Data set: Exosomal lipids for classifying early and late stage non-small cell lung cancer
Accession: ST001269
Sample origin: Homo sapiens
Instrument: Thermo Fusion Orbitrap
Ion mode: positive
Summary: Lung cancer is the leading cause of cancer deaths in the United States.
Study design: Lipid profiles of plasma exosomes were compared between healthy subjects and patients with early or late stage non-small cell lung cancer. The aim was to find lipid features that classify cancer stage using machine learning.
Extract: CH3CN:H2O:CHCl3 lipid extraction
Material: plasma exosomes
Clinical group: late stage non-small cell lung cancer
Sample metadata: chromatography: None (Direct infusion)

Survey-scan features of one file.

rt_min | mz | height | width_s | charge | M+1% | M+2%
0.87 | 1211.473 | 4.3e4 | 27 | - | - | -
0.87 | 243.942 | 3.0e4 | 27 | - | - | -
0.87 | 664.887 | 3.0e4 | 38 | - | - | -
0.96 | 799.830 | 3.8e4 | 32 | - | - | -
0.96 | 1211.436 | 3.8e4 | 27 | - | - | -
0.96 | 288.922 | 3.7e4 | 27 | - | - | -
1.05 | 848.770 | 4.0e5 | 22 | - | - | -
1.14 | 533.205 | 3.7e4 | 38 | - | - | -
1.32 | 644.625 | 3.6e4 | 38 | - | - | -
1.32 | 921.731 | 3.2e4 | 43 | - | - | -
1.32 | 315.309 | 3.0e4 | 38 | - | - | -
1.32 | 270.170 | 2.9e4 | 38 | - | - | -
1.41 | 692.406 | 3.8e4 | 38 | - | - | -
1.41 | 539.162 | 3.8e4 | 108 | - | - | -
1.50 | 185.117 | 3.4e4 | 43 | - | - | -
1.50 | 489.314 | 3.3e4 | 38 | - | - | -
1.50 | 745.643 | 3.1e4 | 48 | - | - | -
1.50 | 1023.773 | 3.0e4 | 32 | - | - | -
1.59 | 894.703 | 3.5e4 | 43 | - | - | -
1.59 | 796.621 | 3.2e4 | 75 | - | - | -
1.77 | 288.922 | 5.3e4 | 38 | - | - | -
1.86 | 528.912 | 4.5e4 | 113 | - | - | -
1.86 | 467.301 | 3.2e4 | 92 | - | - | -
1.86 | 379.917 | 3.1e4 | 38 | - | - | -
1.95 | 234.134 | 4.1e4 | 38 | - | - | -
1.95 | 869.699 | 3.8e4 | 38 | - | - | -
2.04 | 696.847 | 4.4e4 | 59 | - | - | -
2.04 | 664.887 | 3.3e4 | 32 | - | - | -
2.04 | 404.915 | 3.3e4 | 38 | - | - | -
2.04 | 860.770 | 2.5e4 | 38 | - | - | -
2.13 | 1211.412 | 5.7e4 | 32 | - | - | -
2.13 | 831.805 | 4.0e4 | 43 | - | - | -
2.13 | 825.694 | 3.5e4 | 59 | - | - | -
2.31 | 641.837 | 4.0e4 | 38 | - | - | -
2.31 | 504.858 | 3.6e4 | 59 | - | - | -
2.40 | 329.243 | 5.5e4 | 97 | - | - | -
2.40 | 270.170 | 3.2e4 | 54 | - | - | -
2.49 | 855.741 | 9.6e4 | 178 | - | - | -
2.49 | 1211.466 | 6.0e4 | 65 | - | - | -
2.58 | 1196.824 | 3.5e4 | 32 | - | - | -
